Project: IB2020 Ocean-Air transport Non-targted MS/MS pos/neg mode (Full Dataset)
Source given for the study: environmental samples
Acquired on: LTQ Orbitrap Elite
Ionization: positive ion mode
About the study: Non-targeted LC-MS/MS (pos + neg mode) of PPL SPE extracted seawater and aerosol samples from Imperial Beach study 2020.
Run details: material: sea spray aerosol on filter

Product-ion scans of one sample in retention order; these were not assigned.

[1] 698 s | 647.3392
strong (>30%): 647.3387
weak (<5%): 627.4989 567.3795 562.1458 528.3917 527.3878 475.3326 335.2184 60.9965 50.0529

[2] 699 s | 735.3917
strong (>30%): 735.3898
weak (<5%): 615.4343 283.2612 128.0741

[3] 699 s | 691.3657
strong (>30%): 691.3633
weak (<5%): 571.4121 535.8881 456.8845 428.3375 363.7241 329.0810 317.1793 229.1411 141.1104 65.0500

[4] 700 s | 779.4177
strong (>30%): 779.4119
weak (<5%): 732.3392 730.3936 706.7685 551.3417 469.2603 430.2411 340.3765 229.1405 152.0236 128.1594 115.8857 70.9566 64.8923

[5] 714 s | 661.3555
strong (>30%): 661.3550
weak (<5%): 597.8411 551.2864 541.4025 523.9005 489.3487 486.5140 447.3341 405.2224 291.2490 248.9961 215.9794 195.0978 195.0822 178.8901 122.9291 105.9200 104.8647 95.0851 64.9618 59.9987 54.0638

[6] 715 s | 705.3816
strong (>30%): 705.3799
weak (<5%): 681.1390 598.0305 587.1110 585.4310 555.8576 375.8239 258.0249 149.8227

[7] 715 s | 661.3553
strong (>30%): 661.3497
weak (<5%): 645.1713 596.3837 578.2746 541.4022 528.7966 489.3527 484.1128 467.3709 424.9563 405.2237 393.2819 181.2344 125.0556 109.1009 57.9335 57.0589

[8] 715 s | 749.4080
strong (>30%): 749.4027
weak (<5%): 738.0709 693.0446 692.2183 659.4895 630.6106 487.9331 405.2580 368.7159 359.0704 330.6539 316.7475 309.3549 229.1406 193.7752 167.1338 146.9980 127.1122 121.0282 74.8960 63.0679 58.9084

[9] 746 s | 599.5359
strong (>30%): 599.5402
medium (5-30%): 375.3232 333.2764 291.2275 249.1820
weak (<5%): 551.8491 378.8452 326.8069 302.8516 240.1066 235.9074 217.8990 207.1348 170.8416 164.9169 152.0249 146.0323 142.9380 140.1347 114.0451 111.9309 97.9000 61.9904

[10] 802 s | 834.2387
strong (>30%): 359.0277 357.0663 356.0711 355.0683 301.0593 300.0634 299.0609 239.0943 167.0550 91.0567
medium (5-30%): 757.1722 676.1520 448.7175 443.0927 420.9880 417.0328 416.0326 394.4440 373.0782 361.0257 360.0280 345.9773 344.9759 304.0198 303.0176 287.0080 285.0098 284.0880 268.9769 241.0921 240.0949 225.0425 221.0844 169.0516 168.0537 149.0445

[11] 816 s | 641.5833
strong (>30%): 641.5880
medium (5-30%): 417.3670 291.2262 284.2638 283.2615 249.1806
weak (<5%): 317.8697 282.3549 231.9367 218.9823 211.1561 196.1088 180.2086 170.0876 149.9906 124.9583 99.9227 83.0785 79.9784 77.9307 57.9016

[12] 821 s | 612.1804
strong (>30%): 357.0667 356.0692 355.0690 301.0584 299.0609 239.0944 167.0550 91.0569
medium (5-30%): 420.9921 419.9909 418.9913 417.0347 375.0763 374.0773 373.0791 346.9718 344.9733 305.0182 304.0186 303.0182 300.0620 287.0103 286.0103 285.0087 270.9745 268.9769 241.0912 240.0950 225.0414 221.0837 169.0510 168.0539 149.0443 114.0733
weak (<5%): 288.9852 269.9757
